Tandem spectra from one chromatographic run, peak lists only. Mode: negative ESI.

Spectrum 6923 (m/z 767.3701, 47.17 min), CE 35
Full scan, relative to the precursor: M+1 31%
No. | mass | Relative intensity
:--- | :--- | :---
1 | 723.3802 | 999
2 | 607.2571 | 55
3 | 749.3551 | 46
4 | 737.3135 | 37
5 | 707.1925 | 37
6 | 725.4229 | 36
7 | 744.9732 | 31
8 | 373.3085 | 24
9 | 605.3068 | 24
10 | 591.4297 | 24

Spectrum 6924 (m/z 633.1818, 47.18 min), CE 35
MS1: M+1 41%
No. | mass | Relative intensity
:--- | :--- | :---
1 | 427.1886 | 999
2 | 471.2585 | 616
3 | 307.1984 | 519
4 | 453.2861 | 454
5 | 615.3956 | 225
6 | 589.4489 | 86
7 | 614.2675 | 75
8 | 573.3256 | 67
9 | 571.3232 | 43
10 | 586.0674 | 29

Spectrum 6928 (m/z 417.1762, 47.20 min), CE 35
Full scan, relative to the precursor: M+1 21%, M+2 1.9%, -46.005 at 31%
No. | mass | Relative intensity
:--- | :--- | :---
1 | 371.0410 | 999
2 | 212.9752 | 253
3 | 255.2592 | 146
4 | 373.2383 | 102
5 | 198.1223 | 68
6 | 297.1002 | 68
7 | 243.2111 | 67
8 | 387.9582 | 56
9 | 399.0109 | 53
10 | 402.3251 | 50

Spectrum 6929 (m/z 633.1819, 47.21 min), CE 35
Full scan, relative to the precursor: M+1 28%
No. | mass | Relative intensity
:--- | :--- | :---
1 | 427.2953 | 999
2 | 471.1744 | 622
3 | 453.2643 | 548
4 | 307.0867 | 538
5 | 615.3288 | 332
6 | 573.1990 | 100
7 | 589.4594 | 77
8 | 614.3163 | 66
9 | 487.3949 | 50
10 | 571.3777 | 39

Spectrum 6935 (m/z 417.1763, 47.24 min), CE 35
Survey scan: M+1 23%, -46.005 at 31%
No. | mass | Relative intensity
:--- | :--- | :---
1 | 371.0450 | 999
2 | 212.9430 | 57
3 | 202.9520 | 30
4 | 329.2101 | 28

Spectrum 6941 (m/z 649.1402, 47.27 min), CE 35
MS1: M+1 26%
No. | mass | Relative intensity
:--- | :--- | :---
1 | 315.2111 | 999
2 | 300.0351 | 332
3 | 609.2767 | 143
4 | 632.2791 | 138
5 | 633.2454 | 129
6 | 519.1509 | 121
7 | 591.3113 | 118
8 | 606.7501 | 109
9 | 357.2200 | 75
10 | 605.2057 | 74

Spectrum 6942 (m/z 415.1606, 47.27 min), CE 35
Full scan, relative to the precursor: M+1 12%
No. | mass | Relative intensity
:--- | :--- | :---
1 | 397.3479 | 999
2 | 355.2711 | 762
3 | 270.8267 | 645
4 | 295.1134 | 559
5 | 325.0042 | 464
6 | 284.1617 | 371
7 | 283.2101 | 362
8 | 309.1617 | 307
9 | 241.0427 | 239
10 | 258.9405 | 235

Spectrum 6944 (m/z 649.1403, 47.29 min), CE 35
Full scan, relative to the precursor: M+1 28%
No. | mass | Relative intensity
:--- | :--- | :---
1 | 315.2058 | 999
2 | 632.3763 | 388
3 | 591.2801 | 355
4 | 300.0967 | 276
5 | 633.4498 | 274
6 | 519.4438 | 209
7 | 614.1995 | 181
8 | 609.3828 | 128
9 | 474.7778 | 112
10 | 489.2451 | 94

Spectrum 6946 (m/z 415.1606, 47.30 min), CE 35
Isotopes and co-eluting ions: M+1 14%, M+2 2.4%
No. | mass | Relative intensity
:--- | :--- | :---
1 | 206.1615 | 999
2 | 269.1880 | 951
3 | 271.2184 | 672
4 | 196.1253 | 619
5 | 329.2535 | 562
6 | 313.2479 | 529
7 | 397.2557 | 515
8 | 255.1074 | 485
9 | 256.2869 | 438
10 | 400.4557 | 302

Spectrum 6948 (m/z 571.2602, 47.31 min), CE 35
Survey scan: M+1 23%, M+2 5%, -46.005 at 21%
No. | mass | Relative intensity
:--- | :--- | :---
1 | 553.3986 | 999
2 | 511.3891 | 531
3 | 552.6014 | 369
4 | 540.2650 | 355
5 | 420.8283 | 263
6 | 541.5999 | 248
7 | 491.2331 | 237
8 | 475.5405 | 232
9 | 343.0428 | 182
10 | 327.2195 | 168

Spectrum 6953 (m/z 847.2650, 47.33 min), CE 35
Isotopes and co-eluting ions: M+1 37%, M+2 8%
No. | mass | Relative intensity
:--- | :--- | :---
1 | 802.3871 | 999
2 | 803.4469 | 170
3 | 828.3336 | 162
4 | 431.1363 | 135
5 | 670.4075 | 82
6 | 766.5800 | 53
7 | 617.3097 | 44
8 | 800.4147 | 43
9 | 447.3835 | 42
10 | 563.3435 | 41

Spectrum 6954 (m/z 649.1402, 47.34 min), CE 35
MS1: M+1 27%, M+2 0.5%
No. | mass | Relative intensity
:--- | :--- | :---
1 | 315.1301 | 999
2 | 632.3180 | 511
3 | 609.1722 | 339
4 | 300.0714 | 320
5 | 519.3620 | 270
6 | 607.3943 | 238
7 | 591.3964 | 214
8 | 505.2963 | 166
9 | 614.7244 | 147
10 | 633.3032 | 120

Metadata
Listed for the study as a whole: Petroselinum crispum, blank sample
Instrument: LTQ-FT (Thermo Fisher Scientific)
Sample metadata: cultivar: Paramount; tissue: shoot; organism: Petroselinum crispum; treatment: cultivation shelf grown, 34S labeled
Dataset: LC-MS analysis of parsley
Repository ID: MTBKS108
